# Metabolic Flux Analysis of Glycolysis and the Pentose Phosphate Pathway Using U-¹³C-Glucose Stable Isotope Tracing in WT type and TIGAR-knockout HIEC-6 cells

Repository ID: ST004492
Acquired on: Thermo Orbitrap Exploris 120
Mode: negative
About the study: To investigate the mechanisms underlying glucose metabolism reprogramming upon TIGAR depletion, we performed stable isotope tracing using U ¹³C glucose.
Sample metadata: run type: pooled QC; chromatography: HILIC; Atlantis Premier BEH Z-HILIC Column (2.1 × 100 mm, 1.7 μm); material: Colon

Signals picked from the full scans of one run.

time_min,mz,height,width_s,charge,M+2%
0.02,136.892,5.8e5,1,-,-
0.02,119.947,4.1e5,4,-,-
0.03,172.958,3.0e5,3,-,-
0.04,114.934,4.1e5,2,-,-
0.04,118.927,2.4e5,4,-,-
0.06,159.939,3.3e5,4,-,-
0.07,172.958,3.0e5,3,-,-
0.09,163.840,1.9e5,6,-,-
0.11,143.991,1.7e5,1,-,-
0.12,114.934,3.7e5,1,-,-
0.12,172.958,3.0e5,2,-,-
0.13,146.966,9.9e5,2,-,-
0.13,119.947,4.4e5,10,-,-
0.14,143.991,1.8e5,2,-,-
0.15,112.052,1.8e5,2,-,-
0.15,168.989,1.1e6,9,-,-
0.16,146.966,1.0e6,4,-,-
0.16,159.939,3.5e5,11,-,-
0.17,154.947,3.6e5,13,-,-
0.17,172.958,2.8e5,2,-,-
0.18,136.892,5.8e5,4,-,-
0.18,85.004,2.9e5,15,-,-
0.20,194.906,1.7e6,2,-,-
0.20,172.958,2.8e5,1,-,-
0.20,163.840,1.9e5,3,-,-
0.20,112.052,2.0e5,4,-,-
0.21,114.934,3.7e5,1,-,-
0.23,101.061,2.5e5,3,-,-
0.23,117.929,8.1e5,1,-,-
0.24,143.991,2.0e5,5,-,-
0.24,92.928,1.9e5,7,-,-
0.26,143.991,1.7e5,1,-,-
0.27,118.927,2.3e5,5,-,-
0.28,172.958,2.8e5,1,-,-
0.29,117.929,8.6e5,4,-,-
0.29,146.966,1.0e6,7,-,-
0.29,116.972,2.1e5,5,-,-
0.30,119.947,4.0e5,4,-,-
0.30,172.958,2.8e5,1,-,-
0.30,143.991,2.1e5,4,-,-
0.31,194.906,1.7e6,3,-,-
0.31,154.947,3.6e5,1,-,-
0.32,172.958,2.8e5,3,-,-
0.34,159.939,4.6e5,5,-,-
0.34,409.311,2.1e5,1,-,-
0.34,407.295,1.8e5,2,-,-
0.34,158.939,1.5e6,19,-,-
0.34,117.929,1.3e6,2,-,-
0.34,136.892,1.2e6,4,-,-
0.34,489.278,9.7e5,2,1,-
0.34,433.140,6.6e5,2,1,-
0.34,567.286,5.9e5,2,1,-
0.34,165.041,4.5e5,2,-,-
0.34,297.047,4.2e5,5,-,-
0.34,154.947,3.9e5,3,-,-
0.34,555.286,3.3e5,2,1,-
0.34,443.248,2.7e5,2,1,-
0.34,447.064,1.8e5,3,-,-
0.34,242.176,1.8e5,2,-,-
0.35,388.155,1.6e6,2,1,-
0.35,209.155,9.4e5,2,-,-
0.35,343.170,5.2e5,2,1,-
0.35,118.927,4.1e5,3,-,-
0.35,839.487,3.0e5,2,1,-
0.35,585.208,2.8e5,2,1,-
0.35,190.859,2.5e5,2,-,-
0.35,573.208,2.4e5,2,-,-
0.35,390.240,2.3e5,3,-,-
0.35,455.232,1.9e5,2,-,-
0.35,865.502,1.4e6,2,1,-
0.35,194.906,1.3e6,2,-,-
0.35,848.535,1.1e6,2,1,26
0.35,483.223,8.7e5,2,1,-
0.35,819.518,5.8e5,2,1,18
0.35,301.166,5.7e5,2,-,-
0.35,250.145,5.6e5,2,-,-
0.35,375.242,4.4e5,2,-,-
0.35,135.895,4.3e5,2,-,-
0.35,277.166,4.1e5,2,-,-
0.35,205.160,4.0e5,2,-,-
0.35,427.201,3.9e5,2,-,-
0.35,454.195,3.6e5,2,-,-
0.35,393.278,3.5e5,2,-,-
0.35,373.045,3.4e5,4,-,-
0.35,841.502,3.3e5,2,1,-
0.35,507.288,3.3e5,1,-,-
0.35,437.240,2.5e5,2,-,-
0.35,843.517,2.3e5,2,-,-
0.35,470.259,2.3e5,2,-,-
0.35,482.226,2.1e5,2,-,-
0.35,817.502,2.1e5,2,-,-
0.35,420.250,1.9e5,1,-,-
0.35,381.247,1.9e5,2,-,-
0.36,455.191,1.3e6,2,1,-
0.36,117.929,1.3e6,2,-,-
0.36,114.934,6.9e5,11,-,-
0.36,253.145,5.5e5,5,-,-
0.36,91.022,5.3e5,3,-,-
0.36,165.837,5.2e5,2,-,-
0.36,163.840,4.9e5,2,-,-
0.36,404.150,4.0e5,2,-,-
0.36,233.155,3.6e5,2,-,-
0.36,367.231,3.3e5,2,-,-
0.36,353.216,3.1e5,2,-,-
0.36,449.174,2.7e5,2,-,-
0.36,137.892,2.1e5,6,-,-
0.36,132.900,2.1e5,7,-,-
0.36,337.311,7.5e5,2,1,-
0.36,297.280,4.3e5,3,-,-
0.36,465.289,4.0e5,2,-,-
0.36,337.205,3.5e5,2,-,-
0.36,355.264,3.5e5,2,-,-
0.36,225.008,2.0e5,2,-,-
0.36,146.863,1.8e5,2,-,-
0.36,424.178,1.8e5,2,-,-
0.37,363.252,1.1e6,2,1,-
0.37,224.028,9.1e5,5,-,-
0.37,697.468,6.0e5,2,1,-
0.37,381.241,5.1e5,2,-,-
0.37,641.572,4.5e5,2,1,-
0.37,413.197,3.3e5,2,-,-
0.37,383.189,3.2e5,1,-,-
0.37,407.187,2.8e5,2,-,-
0.37,447.270,2.6e5,2,-,-
0.37,421.203,2.5e5,1,-,-
0.37,475.262,2.5e5,2,-,-
0.37,240.059,2.3e5,5,-,-
0.37,441.253,1.9e5,1,-,-
0.37,293.180,1.5e6,2,1,-
0.37,613.541,1.2e6,2,1,-
0.37,309.280,1.0e6,3,1,-
0.37,223.134,8.8e5,2,1,-
0.37,585.510,8.7e5,2,1,23
0.37,211.134,8.0e5,3,-,-
0.37,307.264,6.3e5,2,1,-
0.37,656.501,5.2e5,2,1,-
0.37,295.264,4.8e5,3,-,-
0.37,135.895,4.6e5,12,-,-
0.37,295.296,3.4e5,3,-,-
0.37,700.436,3.3e5,2,-,-
0.37,167.144,2.6e5,2,-,-
0.37,410.162,2.6e5,3,-,-
0.37,489.325,2.3e5,4,-,-
0.37,335.296,1.9e5,2,-,-
0.37,611.525,1.8e5,1,-,-
0.38,239.060,1.5e6,5,-,-
0.38,669.437,7.1e5,2,1,-
0.38,561.486,6.0e5,2,-,-
0.38,395.244,4.1e5,3,-,-
0.38,289.087,3.5e5,2,-,-
0.38,686.421,3.0e5,2,-,-
0.38,171.103,2.7e5,2,-,-
0.38,396.146,2.6e5,2,-,-
0.38,852.611,2.6e5,2,-,-
0.38,342.273,2.5e5,3,-,-
0.38,70.816,2.2e5,1,-,-
0.38,356.280,2.2e5,2,-,-
0.38,866.592,1.5e6,4,1,-
0.38,840.576,1.3e6,3,1,-
0.38,241.049,7.9e5,1,-,-
0.38,533.455,7.5e5,3,1,-
0.38,892.606,4.7e5,3,1,-
0.38,461.294,3.8e5,4,-,-
0.38,559.471,3.2e5,3,-,-
0.38,411.239,3.1e5,3,-,-
0.38,844.607,1.5e6,4,1,-
0.38,864.576,8.6e5,4,-,-
0.38,157.024,6.2e5,1,-,-
0.38,432.193,3.4e5,3,-,-
0.38,830.591,3.4e5,3,-,-
0.38,792.568,3.3e5,4,-,-
0.38,331.264,3.1e5,3,-,-
0.38,419.239,3.1e5,4,-,-
0.38,489.213,3.1e5,2,-,-
0.38,335.220,2.8e5,4,-,-
0.38,271.287,2.4e5,2,-,-
0.38,409.236,2.3e5,2,-,-
0.38,862.560,2.2e5,4,-,-
0.38,374.291,2.1e5,2,-,-
0.39,299.202,1.7e6,2,-,-
0.39,249.150,1.7e6,2,1,-
0.39,304.236,1.3e6,3,-,-
0.39,277.217,1.0e6,2,-,-
0.39,341.270,9.6e5,3,-,-
0.39,842.592,7.0e5,4,1,-
0.39,309.174,6.7e5,3,1,-
0.39,353.210,6.1e5,3,-,-
0.39,166.051,5.2e5,1,-,-
0.39,353.200,5.0e5,2,-,-
0.39,450.359,4.6e5,3,-,-
0.39,890.591,4.3e5,4,-,-
0.39,347.203,3.5e5,2,-,-
0.39,203.074,3.3e5,2,-,-
0.39,321.220,3.2e5,1,-,-
0.39,748.549,3.2e5,3,-,-
0.39,397.226,3.0e5,3,-,-
0.39,839.563,2.9e5,4,-,-
0.39,812.544,2.9e5,4,-,-
0.39,197.118,2.0e5,2,-,-
0.39,467.305,1.9e5,3,-,-
